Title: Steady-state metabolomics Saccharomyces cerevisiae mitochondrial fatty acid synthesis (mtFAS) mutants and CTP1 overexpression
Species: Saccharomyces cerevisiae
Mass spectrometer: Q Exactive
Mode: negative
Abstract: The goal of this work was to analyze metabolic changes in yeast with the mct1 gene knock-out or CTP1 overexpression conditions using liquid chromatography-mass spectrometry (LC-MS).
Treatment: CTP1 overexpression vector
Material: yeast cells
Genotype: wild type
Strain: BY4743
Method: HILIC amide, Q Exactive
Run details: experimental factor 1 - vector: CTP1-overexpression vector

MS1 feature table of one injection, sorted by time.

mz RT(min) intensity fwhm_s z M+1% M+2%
98.025 1.08 4.3e6 9 1 4 -
115.921 1.08 3.2e6 1 1 11 3
196.886 1.09 1.0e7 2 - - -
260.839 1.09 7.2e6 2 1 11 9
261.835 1.09 4.9e6 2 - - -
194.928 1.09 4.4e6 1 - - -
128.036 1.09 3.8e6 4 1 6 -
176.998 1.09 3.1e6 1 - - -
201.078 1.13 8.1e6 12 - - -
174.067 1.13 6.2e6 12 - - -
203.094 1.13 4.5e6 12 - - -
186.068 1.13 3.3e6 2 - - -
294.111 1.13 3.3e6 2 - - -
238.074 1.13 3.0e6 2 - - -
259.839 1.13 1.3e7 2 - - -
179.883 1.13 4.1e6 2 - - -
82.030 1.13 5.8e6 2 - - -
136.892 1.14 7.0e6 1 - - -
82.041 1.14 6.7e6 3 - - -
196.886 1.16 4.2e6 2 - - -
132.061 1.18 3.4e6 34 - - -
97.041 1.18 4.1e6 5 - - -
94.005 1.18 3.1e6 2 - - -
150.068 1.19 1.2e7 5 1 10 -
82.041 1.19 8.7e6 5 - - -
187.063 1.20 1.4e7 21 - - -
156.057 1.20 1.3e7 21 1 12 -
185.083 1.20 1.2e7 21 - - -
189.078 1.20 1.1e7 12 - - -
162.068 1.20 1.1e7 21 1 13 -
216.089 1.20 8.1e6 12 - - -
228.089 1.20 7.5e6 7 - - -
115.031 1.20 7.2e6 43 - - -
199.063 1.20 6.4e6 10 - - -
266.116 1.20 6.2e6 3 - - -
213.078 1.20 4.8e6 12 - - -
242.105 1.20 4.6e6 3 - - -
170.073 1.20 4.5e6 6 - - -
238.085 1.20 4.4e6 3 - - -
269.116 1.20 4.2e6 3 - - -
147.057 1.20 4.1e6 12 - - -
176.083 1.20 4.0e6 12 - - -
117.046 1.20 3.8e6 12 - - -
257.116 1.20 3.7e6 6 - - -
250.085 1.20 3.6e6 2 - - -
294.111 1.20 3.4e6 3 - - -
129.046 1.20 3.4e6 12 - - -
268.095 1.20 3.3e6 3 - - -
253.121 1.20 3.3e6 3 - - -
290.116 1.20 3.2e6 2 - - -
254.116 1.20 3.2e6 3 - - -
305.127 1.20 3.2e6 2 - - -
187.099 1.20 3.1e6 3 - - -
280.095 1.20 3.1e6 3 - - -
276.100 1.20 3.6e6 3 - - -
281.116 1.20 3.2e6 2 - - -
82.030 1.23 5.9e6 1 - - -
134.895 1.27 1.1e7 2 - - -
82.041 1.27 9.1e6 2 - - -
82.030 1.27 7.2e6 2 - - -
136.892 1.27 4.0e6 2 - - -
123.057 1.27 1.2e7 12 - - -
177.078 1.27 9.5e6 12 - - -
95.025 1.27 9.1e6 12 - - -
121.041 1.27 8.9e6 12 - - -
110.036 1.27 8.3e6 12 - - -
81.046 1.27 6.7e6 10 - - -
134.073 1.27 5.7e6 12 - - -
138.068 1.27 5.2e6 12 - - -
104.026 1.27 4.6e6 3 - - -
97.041 1.27 4.1e6 6 - - -
151.099 1.27 3.7e6 1 - - -
130.046 1.27 3.5e6 20 - - -
164.083 1.27 3.2e6 12 - - -
106.045 1.27 5.0e6 2 - - -
150.068 1.29 1.3e7 7 - - -
82.041 1.29 1.2e7 2 - - -
96.057 1.29 1.1e7 4 - - -
82.030 1.29 9.0e6 4 - - -
81.046 1.29 8.0e6 2 - - -
162.079 1.29 7.8e6 3 - - -
108.057 1.29 7.8e6 12 - - -
111.020 1.29 5.2e6 6 - - -
165.078 1.29 4.1e6 9 - - -
123.068 1.29 3.7e6 3 - - -
223.074 1.30 7.1e6 9 - - -
107.038 1.30 6.4e6 3 - - -
79.030 1.30 3.3e6 21 - - -
82.041 1.33 8.1e6 3 - - -
81.046 1.33 4.4e6 3 - - -
82.030 1.35 6.4e6 4 - - -
85.004 1.36 7.4e6 11 - - -
224.094 1.36 6.3e6 8 - - -
240.089 1.36 4.8e6 2 - - -
282.111 1.36 4.6e6 2 - - -
267.100 1.36 4.4e6 6 - - -
305.127 1.36 3.9e6 2 - - -
280.132 1.36 3.9e6 1 - - -
279.111 1.36 3.8e6 2 - - -
280.095 1.36 3.0e6 4 - - -
129.034 1.36 3.0e6 15 - - -
237.090 1.37 1.5e7 2 1 13 -
146.073 1.37 1.4e7 36 - - -
173.083 1.37 1.3e7 34 - - -
200.094 1.37 1.2e7 9 1 12 -
161.084 1.37 1.1e7 7 - - -
239.105 1.37 8.2e6 8 - - -
188.094 1.37 7.9e6 7 - - -
227.105 1.37 7.1e6 2 - - -
264.100 1.37 6.2e6 3 - - -
251.105 1.37 6.0e6 6 - - -
266.116 1.37 5.8e6 3 - - -
255.100 1.37 5.8e6 2 - - -
243.100 1.37 5.7e6 5 - - -
278.116 1.37 5.2e6 2 - - -
229.084 1.37 5.1e6 6 - - -
249.090 1.37 4.6e6 2 - - -
238.085 1.37 4.6e6 2 - - -
197.083 1.37 4.6e6 8 - - -
230.105 1.37 4.5e6 6 - - -
222.079 1.37 4.4e6 2 - - -
253.085 1.37 4.3e6 2 - - -
293.127 1.37 3.6e6 2 - - -
215.105 1.37 3.6e6 2 - - -
241.121 1.37 3.5e6 2 - - -
214.110 1.37 3.5e6 2 - - -
218.105 1.37 3.5e6 9 - - -
269.116 1.37 3.5e6 2 - - -
176.094 1.37 3.4e6 4 - - -
226.110 1.37 3.4e6 2 - - -
235.074 1.37 3.3e6 2 - - -
253.121 1.37 3.3e6 4 - - -
276.100 1.37 3.2e6 4 - - -
294.111 1.37 3.2e6 2 - - -
215.094 1.37 3.2e6 7 - - -
263.105 1.37 3.0e6 2 - - -
217.073 1.37 3.0e6 4 - - -
149.084 1.37 3.0e6 4 - - -
291.111 1.37 3.3e6 2 - - -
172.071 1.37 3.2e6 21 - - -
239.068 1.39 1.0e7 1 - - -
275.095 1.39 8.6e6 1 - - -
191.058 1.40 5.4e6 6 - - -
415.144 1.40 4.8e6 1 - - -
138.031 1.40 4.3e6 2 - - -
125.036 1.40 4.2e6 5 - - -
151.063 1.40 4.2e6 2 - - -
94.005 1.40 3.9e6 1 - - -
179.058 1.40 3.7e6 3 - - -
151.052 1.40 3.2e6 8 - - -
218.068 1.40 3.1e6 2 - - -
155.037 1.41 1.0e7 8 - - -
82.030 1.42 7.1e6 2 - - -
81.046 1.42 5.9e6 5 - - -
106.045 1.42 4.3e6 4 - - -
239.068 1.43 1.1e7 1 - - -
228.044 1.43 7.5e6 1 - - -
383.172 1.43 4.8e6 2 - - -
82.041 1.45 1.1e7 5 - - -
191.094 1.45 4.0e6 9 - - -
293.179 1.45 1.0e7 4 - - -
82.041 1.48 7.6e6 2 - - -
240.100 1.48 4.0e6 5 - - -
305.127 1.48 3.8e6 2 - - -
282.111 1.48 3.7e6 4 - - -
309.174 1.48 3.6e6 4 - - -
297.153 1.50 1.1e7 5 1 21 -
82.041 1.51 8.5e6 2 - - -
82.030 1.51 7.6e6 3 - - -
214.110 1.51 3.9e6 5 - - -
91.034 1.51 3.1e6 11 - - -
653.302 1.53 7.0e6 7 - - -
82.041 1.54 9.4e6 2 - - -
161.047 1.57 1.1e7 20 - - -
149.047 1.57 1.1e7 32 - - -
214.074 1.57 8.7e6 8 - - -
188.058 1.57 7.1e6 8 - - -
158.036 1.57 6.9e6 22 - - -
148.063 1.57 6.2e6 3 - - -
164.047 1.57 5.9e6 20 - - -
150.031 1.57 5.8e6 5 - - -
160.063 1.57 5.2e6 3 - - -
135.032 1.57 5.2e6 5 - - -
185.047 1.57 5.2e6 8 - - -
137.036 1.57 5.1e6 13 - - -
226.074 1.57 5.0e6 2 - - -
241.085 1.57 4.9e6 2 - - -
135.057 1.57 4.7e6 4 - - -
212.058 1.57 4.6e6 3 - - -
162.031 1.57 4.4e6 2 - - -
203.058 1.57 4.2e6 2 - - -
176.058 1.57 4.0e6 2 - - -
152.047 1.57 4.0e6 4 - - -
178.062 1.57 3.9e6 3 - - -
176.047 1.57 3.9e6 8 - - -
278.116 1.57 3.9e6 1 - - -
177.042 1.57 3.9e6 2 - - -
174.042 1.57 3.7e6 6 - - -
230.068 1.57 3.5e6 2 - - -
189.042 1.57 3.5e6 2 - - -
